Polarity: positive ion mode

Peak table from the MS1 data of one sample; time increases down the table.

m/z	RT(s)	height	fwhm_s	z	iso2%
736.727	1059	2.1e1	3	-	-
705.669	1059	2.0e1	5	-	-
657.589	1059	1.8e1	5	-	-
589.537	1059	3.2e1	5	-	-
642.582	1059	2.9e1	4	-	-
326.883	1059	2.9e1	4	-	-
355.289	1059	7.1e0	3	-	-
576.537	1060	4.2e1	5	-	-
498.899	1060	3.7e1	7	-	-
591.551	1060	3.6e1	4	-	-
704.691	1060	2.9e1	13	-	-
534.507	1060	2.1e1	5	-	-
710.655	1060	2.0e1	5	-	-
489.404	1060	9.3e0	5	-	-
550.528	1060	4.3e1	8	-	-
129.990	1060	3.6e1	10	-	-
561.519	1060	2.7e1	3	-	-
655.594	1060	2.6e1	7	-	-
498.499	1060	2.3e1	5	-	-
697.665	1060	1.9e1	8	-	-
509.462	1060	1.7e1	4	-	-
548.507	1061	4.1e1	15	-	-
587.526	1061	3.1e1	3	-	-
600.530	1061	3.1e1	6	-	-
535.494	1061	2.8e1	5	-	-
469.922	1061	2.7e1	3	-	-
687.633	1061	1.7e1	4	-	-
870.743	1061	1.6e1	6	-	-
304.975	1061	1.6e1	3	-	-
619.589	1061	4.7e1	6	-	-
664.642	1061	4.4e1	4	-	-
605.572	1061	3.7e1	6	-	-
573.505	1061	2.6e1	3	-	-
508.475	1061	2.6e1	5	-	-
503.425	1061	1.2e1	7	-	-
577.533	1062	4.0e1	4	-	-
581.582	1062	3.9e1	8	-	-
688.668	1062	3.2e1	5	-	-
643.582	1062	2.7e1	6	-	-
523.504	1062	2.3e1	3	-	-
506.476	1062	1.9e1	7	-	-
582.586	1062	4.6e1	6	-	-
678.686	1062	4.1e1	5	-	-
654.597	1062	2.9e1	6	-	-
662.649	1063	4.2e1	6	-	-
630.582	1063	3.9e1	7	-	-
686.641	1063	2.9e1	5	-	-
498.488	1063	2.0e1	6	-	-
577.542	1063	4.7e1	7	-	-
558.482	1063	1.8e1	6	-	-
495.474	1063	1.7e1	6	-	-
391.284	1063	1.6e1	3	-	-
562.520	1064	3.2e1	5	-	-
569.581	1064	2.1e1	5	-	-
401.945	1064	1.9e1	5	-	-
406.345	1064	1.9e1	5	-	-
147.987	1064	1.8e1	4	-	-
157.084	1064	1.1e1	6	-	-
504.459	1064	1.0e1	5	-	-
688.655	1064	4.7e1	5	-	-
563.525	1064	3.8e1	13	-	-
674.647	1064	3.8e1	6	-	-
540.547	1064	3.4e1	10	-	-
362.923	1064	3.2e1	3	-	-
657.603	1064	3.1e1	5	-	-
537.512	1064	3.1e1	11	-	-
613.541	1064	2.7e1	4	-	-
217.109	1064	2.4e1	7	-	-
197.984	1064	1.0e1	4	-	-
596.605	1065	4.8e1	14	-	-
616.573	1065	3.9e1	3	-	-
549.514	1065	3.4e1	8	-	-
556.576	1065	2.7e1	6	-	-
697.639	1065	1.9e1	4	-	-
518.459	1065	1.7e1	8	-	-
490.434	1065	1.0e1	3	-	-
605.565	1065	4.5e1	5	-	-
635.607	1065	3.7e1	3	-	-
524.510	1065	2.7e1	4	-	-
583.598	1065	2.6e1	5	-	-
527.425	1065	1.3e1	3	-	-
581.569	1066	4.4e1	5	-	-
615.558	1066	4.3e1	4	-	-
567.562	1066	4.0e1	4	-	-
273.172	1067	4.6e1	6	-	-
662.636	1067	4.1e1	4	-	-
551.524	1067	3.0e1	6	-	-
718.698	1067	3.0e1	5	-	-
147.992	1067	1.9e1	2	-	-
593.570	1068	4.7e1	19	-	-
706.705	1068	3.6e1	6	-	-
695.663	1068	3.2e1	4	-	-
368.820	1069	2.2e1	4	-	-
720.553	1069	1.4e1	4	-	-
475.725	1070	3.4e1	4	-	-
178.993	1070	3.4e1	4	-	-
271.893	1071	4.3e1	4	-	-
130.009	1071	1.8e1	4	-	-
124.957	1071	2.4e1	7	-	-
593.646	1071	1.9e1	3	-	-
114.972	1072	4.3e1	3	-	-
355.824	1072	1.7e1	4	-	-
225.892	1072	1.4e1	4	-	-
126.963	1072	3.1e1	4	-	-
153.951	1073	2.1e1	7	-	-
133.930	1074	4.4e1	3	-	-
293.856	1074	2.8e1	5	-	-
530.702	1074	1.0e1	4	-	-
358.815	1075	4.4e1	3	-	-
153.983	1075	2.9e1	5	-	-
109.024	1075	2.0e1	8	-	-
102.011	1075	1.0e1	4	-	-
176.973	1075	2.2e1	4	-	-
102.509	1075	8.7e0	8	-	-
321.894	1076	1.3e1	6	-	-
262.860	1076	3.1e1	7	-	-
117.937	1076	2.9e1	6	-	-
271.886	1076	1.9e1	5	-	-
270.893	1077	3.5e1	5	-	-
180.989	1077	1.8e1	6	-	-
451.801	1077	1.8e1	3	-	-
136.460	1077	1.4e1	4	-	-
204.974	1077	1.3e1	3	-	-
126.963	1077	2.9e1	6	-	-
176.970	1077	2.5e1	11	-	-
122.964	1077	9.1e0	3	-	-
512.827	1078	4.3e1	7	-	-
146.976	1078	2.6e1	7	-	-
277.870	1078	1.8e1	3	-	-
289.895	1078	1.3e1	3	-	-
304.894	1078	4.8e1	13	-	-
112.018	1078	3.3e1	10	-	-
127.971	1078	1.7e1	5	-	-
102.016	1078	1.0e1	5	-	-
110.522	1079	3.4e1	7	-	-
183.984	1079	2.4e1	8	-	-
420.792	1079	2.2e1	7	-	-
127.456	1079	1.6e1	6	-	-
236.934	1079	9.1e0	6	-	-
131.968	1079	2.2e1	6	-	-
206.437	1079	1.1e1	5	-	-
295.874	1080	1.9e1	9	-	-
148.469	1080	1.5e1	4	-	-
103.962	1080	1.5e1	6	-	-
129.956	1080	1.5e1	4	-	-
127.966	1080	1.5e1	7	-	-
186.424	1080	8.1e0	6	-	-
121.960	1080	7.1e0	3	-	-
537.706	1080	7.1e0	4	-	-
406.799	1080	1.8e1	7	-	-
100.010	1080	9.1e0	10	-	-
140.958	1081	2.8e1	9	-	-
158.006	1081	2.7e1	5	-	-
509.722	1081	1.9e1	6	-	-
125.959	1081	1.7e1	4	-	-
238.375	1081	1.2e1	5	-	-
125.468	1081	9.1e0	5	-	-
108.966	1081	8.1e0	4	-	-
288.890	1081	2.0e1	8	-	-
238.371	1081	1.6e1	4	-	-
136.466	1081	1.3e1	11	-	-
416.774	1081	5.1e0	3	-	-
275.891	1082	3.8e1	3	-	-
260.881	1082	3.7e1	3	-	-
276.897	1082	3.3e1	5	-	-
300.895	1082	2.1e1	5	-	-
109.023	1082	1.5e1	4	-	-
235.879	1082	7.1e0	4	-	-
144.983	1082	3.0e1	5	-	-
158.002	1083	2.0e1	5	-	-
301.897	1083	1.9e1	5	-	-
217.863	1083	1.8e1	5	-	-
285.892	1083	2.2e1	6	-	-
165.980	1083	1.2e1	5	-	-
404.804	1083	1.2e1	5	-	-
115.970	1084	4.0e1	8	-	-
318.798	1084	3.3e1	11	-	-
131.930	1084	1.4e1	8	-	-
134.477	1084	9.1e0	6	-	-
178.996	1084	5.1e0	4	-	-
480.725	1084	3.4e1	3	-	-
334.786	1084	1.2e1	7	-	-
714.563	1084	9.1e0	7	-	-
170.984	1084	4.2e0	2	-	-
247.873	1085	2.5e1	3	-	-
597.638	1085	1.9e1	5	-	-
187.960	1085	1.2e1	4	-	-
160.968	1085	1.1e1	5	-	-
335.786	1085	6.1e0	5	-	-
184.987	1086	2.9e1	5	-	-
213.887	1086	1.9e1	3	-	-
111.522	1086	1.0e1	7	-	-
108.966	1086	8.1e0	4	-	-
263.871	1087	4.3e1	7	-	-
156.968	1087	3.8e1	4	-	-
244.867	1087	3.0e1	8	-	-
305.901	1087	1.7e1	5	-	-
334.861	1087	1.3e1	5	-	-
100.014	1087	7.1e0	6	-	-
200.417	1087	5.1e0	5	-	-
